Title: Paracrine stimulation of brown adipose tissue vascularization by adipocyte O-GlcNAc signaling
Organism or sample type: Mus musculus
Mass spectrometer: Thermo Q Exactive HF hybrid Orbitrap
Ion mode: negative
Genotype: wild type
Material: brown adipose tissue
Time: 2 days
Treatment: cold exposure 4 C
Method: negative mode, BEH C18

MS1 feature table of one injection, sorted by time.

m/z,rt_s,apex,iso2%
239.015,42,3.0e5,-
200.033,42,2.8e5,-
172.986,42,1.5e5,-
92.025,42,1.5e5,-
558.926,42,1.3e5,-
320.034,42,1.2e5,-
311.050,42,1.1e5,-
417.986,42,9.7e4,-
202.012,42,9.5e4,-
626.915,42,8.7e4,-
365.972,42,8.1e4,-
232.944,42,7.6e4,-
142.051,42,7.5e4,-
322.914,42,6.7e4,-
134.047,42,5.8e4,-
238.932,43,2.9e5,-
270.900,43,2.7e5,-
254.926,43,2.4e5,-
254.905,43,2.3e5,-
271.006,43,2.2e5,-
118.931,43,2.1e5,-
351.035,43,2.1e5,-
180.931,43,1.6e5,-
322.893,43,1.6e5,-
338.888,43,1.5e5,-
292.987,43,1.4e5,-
306.919,43,1.3e5,-
354.861,43,1.1e5,-
419.022,43,1.1e5,-
270.879,43,9.9e4,-
240.929,43,9.8e4,-
136.028,43,9.2e4,-
179.007,43,9.2e4,-
390.880,43,8.1e4,-
336.008,43,7.9e4,-
324.957,43,7.6e4,-
403.995,43,7.5e4,-
340.864,43,7.4e4,-
308.983,43,7.4e4,-
120.928,43,6.9e4,-
187.997,43,6.7e4,-
376.949,43,6.5e4,-
234.987,43,6.5e4,-
186.939,43,6.4e4,-
487.009,43,6.0e4,-
186.918,43,5.5e4,-
364.998,43,4.8e4,-
219.013,43,3.3e5,-
411.931,43,2.7e5,-
427.905,43,2.6e5,-
275.956,43,2.5e5,-
252.046,43,2.5e5,-
264.028,43,2.3e5,-
359.917,43,2.3e5,-
495.892,43,1.6e5,-
286.874,43,1.5e5,-
395.957,43,1.4e5,-
218.992,43,1.3e5,-
338.867,43,1.3e5,-
479.918,43,1.3e5,-
308.961,43,1.2e5,-
254.026,43,1.0e5,-
579.854,43,9.5e4,-
349.060,43,8.8e4,-
422.849,43,8.8e4,-
647.842,43,8.7e4,-
316.041,43,8.1e4,-
406.854,43,7.5e4,-
474.841,43,7.4e4,-
152.023,43,6.8e4,-
240.973,43,6.6e4,-
631.868,43,6.1e4,-
406.875,43,5.6e4,-
460.910,43,5.6e4,-
268.020,43,5.5e4,-
375.891,43,4.9e4,-
558.804,43,4.9e4,-
392.923,43,4.8e4,-
536.883,44,3.1e5,-
224.999,44,2.7e5,-
452.922,44,2.5e5,-
604.871,44,1.5e5,-
563.880,44,1.1e5,-
286.980,44,1.1e5,-
443.879,44,9.8e4,-
520.909,44,9.1e4,-
332.015,44,7.5e4,-
334.075,44,7.4e4,-
393.040,44,6.5e4,-
547.905,44,6.3e4,-
324.890,44,6.1e4,-
448.996,44,5.7e4,-
224.015,44,5.5e4,-
490.816,44,5.2e4,-
422.828,44,4.5e4,-
663.816,44,4.4e4,-
377.067,44,3.7e4,-
506.810,44,3.7e4,-
672.859,44,3.4e4,-
168.952,44,2.0e5,-
704.809,44,2.0e5,-
736.756,44,1.5e5,-
688.835,44,1.1e5,-
722.781,44,8.3e4,-
290.037,44,7.0e4,-
297.047,44,6.4e4,-
706.806,44,5.9e4,-
242.095,44,5.6e4,-
214.919,44,4.8e4,-
756.824,44,4.6e4,-
352.006,44,4.0e4,-
409.014,44,4.0e4,-
83.232,44,3.9e4,-
461.027,44,3.8e4,-
451.941,44,2.9e4,-
212.921,45,3.2e5,-
620.847,45,3.0e5,17
229.059,45,2.8e5,-
668.768,45,2.2e5,-
720.783,45,2.2e5,-
600.780,45,2.1e5,-
232.005,45,1.9e5,-
284.018,45,1.8e5,-
788.771,45,1.3e5,-
117.056,45,1.2e5,-
804.745,45,1.2e5,-
170.948,45,1.1e5,-
772.798,45,1.0e5,-
752.732,45,9.9e4,-
820.718,45,8.4e4,-
450.829,45,8.1e4,-
331.081,45,7.8e4,-
602.777,45,7.5e4,-
367.980,45,7.2e4,-
684.744,45,7.1e4,-
872.733,45,6.7e4,-
534.789,45,6.6e4,-
381.008,45,6.0e4,-
320.901,45,6.0e4,-
220.965,45,5.7e4,-
464.805,45,5.4e4,-
382.842,45,5.4e4,-
246.995,45,5.3e4,-
100.965,45,4.8e4,-
856.758,45,4.7e4,-
616.755,45,4.6e4,-
790.770,45,4.6e4,-
806.744,45,4.3e4,-
185.043,45,4.0e4,-
404.862,45,3.7e4,-
435.967,45,3.6e4,-
388.888,45,3.6e4,-
456.876,45,3.4e4,-
87.225,45,3.1e4,-
472.849,45,2.8e4,-
70.228,45,2.7e4,-
380.843,46,1.7e5,-
532.791,46,1.6e5,-
298.880,46,1.1e5,-
670.765,46,8.7e4,-
286.090,46,8.1e4,-
304.927,46,5.3e4,-
738.755,46,5.3e4,-
113.318,46,4.6e4,-
112.654,46,4.6e4,-
686.742,46,3.4e4,-
309.079,46,9.6e4,-
278.031,46,6.2e4,-
128.962,46,5.5e4,-
302.065,46,5.1e4,-
341.027,46,3.9e4,-
325.053,47,6.7e4,-
236.939,47,5.9e4,-
554.796,47,2.5e4,-
257.066,47,2.1e5,-
113.318,47,3.1e4,-
252.913,48,4.3e4,-
125.006,48,1.4e4,-
112.964,49,3.2e4,-
91.004,49,1.5e4,-
113.004,49,1.4e4,-
128.963,50,1.7e4,-
187.120,50,1.3e4,-
174.101,50,2.8e4,-
132.086,50,2.4e4,-
131.013,52,2.2e4,-
173.109,52,1.4e4,-
156.078,52,4.6e4,-
306.117,52,3.0e4,-
341.100,52,2.3e4,-
129.976,52,1.7e4,-
262.968,52,1.6e4,-
228.085,52,1.3e4,-
260.057,53,5.1e4,-
299.992,53,5.1e4,-
365.136,53,3.7e4,-
185.043,53,3.1e4,-
253.030,53,2.9e4,-
201.038,53,2.7e4,-
205.035,53,2.3e4,-
274.177,53,2.0e4,-
276.031,53,1.7e4,-
75.009,54,2.9e5,-
174.956,54,2.8e5,-
189.058,54,1.3e5,-
188.061,54,2.9e4,-
108.020,54,2.7e4,-
239.115,54,2.3e4,-
319.077,54,2.1e4,-
174.002,54,1.9e4,-
328.107,54,1.7e4,-
269.088,54,1.4e4,-
105.019,55,4.9e4,-
149.047,55,4.8e4,-
217.089,55,4.3e4,-
233.021,55,3.2e4,-
197.963,55,1.5e4,-
333.094,55,7.6e4,-
392.113,55,7.3e4,-
142.999,55,4.2e4,-
173.009,56,2.3e5,-
357.055,56,1.7e5,-
244.166,56,3.3e4,-
265.019,57,1.2e5,-
245.030,57,2.5e4,-
187.109,57,2.0e4,-
150.018,57,1.6e4,-
201.136,57,1.3e5,-
200.965,57,2.4e4,-
133.051,58,2.0e4,-
136.028,59,7.9e4,-
382.100,59,2.8e4,-
327.178,59,1.7e4,-
253.130,59,4.2e4,-
270.065,59,2.5e4,-
278.124,59,2.4e4,-
332.096,59,2.1e4,-
188.093,59,1.6e4,-
346.056,60,3.5e5,-
173.093,60,5.6e4,-
220.009,60,2.3e4,-
181.037,60,1.9e4,-
205.065,60,1.5e4,-
199.025,60,1.5e4,-
372.106,60,1.4e4,-
292.140,60,1.3e4,-
288.083,60,6.9e4,-
109.041,60,2.1e4,-
190.018,60,2.0e4,-
147.067,60,1.6e4,-
214.072,60,1.5e4,-
354.082,60,1.4e4,-
424.136,61,1.0e5,-
115.004,61,7.1e4,-
163.040,61,4.7e4,-
423.030,61,4.2e4,-
171.008,61,3.5e4,-
379.101,61,3.1e4,-
406.091,61,2.5e4,-
251.977,61,2.3e4,-
93.035,61,2.1e4,-
293.052,61,2.0e4,-
276.040,61,1.7e4,-
119.050,61,1.7e4,-
271.046,61,1.6e4,-
399.096,61,1.5e4,-
338.087,61,1.3e4,-
92.025,62,2.7e5,-
154.999,62,2.6e5,-
136.028,62,1.6e5,-
236.004,62,1.0e5,-
370.137,62,7.7e4,-
309.046,62,6.3e4,-
325.020,62,4.0e4,-
219.081,62,2.3e4,-
131.072,62,2.1e4,-
244.130,62,1.5e4,-
108.020,62,1.9e5,-
283.068,62,1.0e5,-
395.095,62,9.3e4,-
303.059,62,6.8e4,-
217.119,62,5.6e4,-
325.107,62,3.7e4,-
208.985,62,2.4e4,-
192.990,62,1.3e4,-
325.041,63,2.2e5,-
214.022,63,1.3e5,-
341.015,63,1.2e5,9
144.067,63,7.8e4,-
223.076,63,7.0e4,-
250.951,63,4.8e4,-
362.077,63,4.5e4,-
150.515,63,2.2e4,-
100.934,63,2.2e4,-
310.096,63,1.4e4,-
152.023,64,3.4e5,-
151.030,64,1.6e5,64
150.993,64,2.4e4,-
151.541,64,2.0e4,-
280.984,64,1.9e4,-
270.985,64,1.7e4,-
441.089,64,1.5e4,-
133.106,64,2.8e5,-
124.040,64,7.4e4,-
176.039,66,1.3e5,5
192.034,66,7.6e4,-
181.051,66,2.3e4,-
197.032,66,1.8e4,-
220.107,66,1.3e4,-
88.040,67,8.1e4,-
198.075,67,7.0e4,-
115.040,67,3.8e4,-
151.040,67,3.0e4,-
214.049,67,2.7e4,-
311.050,67,2.2e4,-
231.098,67,2.0e4,-
205.035,67,1.7e4,-
126.003,67,1.6e4,-
333.094,67,1.4e4,-
242.806,67,1.3e4,-
454.113,68,1.2e5,-
462.172,68,8.8e4,-
200.056,68,8.5e4,-
368.077,68,7.7e4,-
110.025,68,7.1e4,-
116.929,68,5.7e4,-
121.030,68,5.1e4,-
165.019,68,4.3e4,-
374.157,68,3.9e4,-
152.035,68,3.2e4,-
244.059,68,2.7e4,-
333.057,68,2.3e4,-
420.108,68,2.2e4,-
341.039,68,2.1e4,-
327.024,68,2.0e4,-
76.516,68,1.7e4,-
258.134,68,1.4e4,-
231.135,68,5.1e4,-
131.084,68,2.9e4,-
140.035,68,2.8e4,-
194.049,68,1.6e4,-
245.086,69,1.5e4,-
220.028,69,1.5e4,-
129.987,70,2.3e4,-
134.110,72,8.1e4,-
258.182,72,1.3e4,-
174.956,73,3.3e5,-
191.020,73,1.1e5,-
309.112,73,6.2e4,-
126.002,73,3.5e5,4
169.992,73,2.2e5,4
146.966,73,2.0e5,-
260.045,73,4.2e4,-
119.947,73,2.0e4,-
219.107,74,1.4e5,-
281.099,74,8.7e4,-
130.085,74,4.9e4,-
166.051,74,3.8e4,-
173.082,74,3.4e4,-
201.124,74,2.9e4,-
254.080,74,2.4e4,-
237.088,74,1.5e4,-
200.965,78,1.7e4,-
124.007,78,9.1e4,-
75.009,79,2.6e5,-
158.979,79,3.2e4,-
295.022,80,1.6e4,-
101.024,81,1.0e5,-
146.961,81,3.8e4,-
174.956,82,3.5e5,-
112.986,82,1.2e5,-
75.009,82,3.3e5,-
88.988,82,1.3e5,-
179.056,82,1.7e4,-
126.905,83,1.1e5,-
138.056,84,1.4e4,-
145.051,85,1.7e4,-
174.956,86,3.5e5,-
126.905,86,1.5e5,-
96.970,86,9.8e4,-
88.988,86,1.4e5,-
103.040,88,1.3e5,-
187.109,88,4.6e4,-
116.072,89,1.2e5,-
101.024,89,1.0e5,-
191.946,89,1.3e4,-
112.986,90,8.7e4,-
135.031,90,4.1e4,-
227.067,90,1.7e4,-
75.009,91,3.2e5,-
88.988,91,1.4e5,-
133.106,91,7.9e4,-
105.019,91,4.6e4,-
101.024,92,1.1e5,-
119.036,92,4.1e4,-
96.970,93,9.2e4,-
75.009,93,3.3e5,-
133.014,93,1.4e5,-
130.992,94,2.3e4,-
145.051,94,1.5e4,-
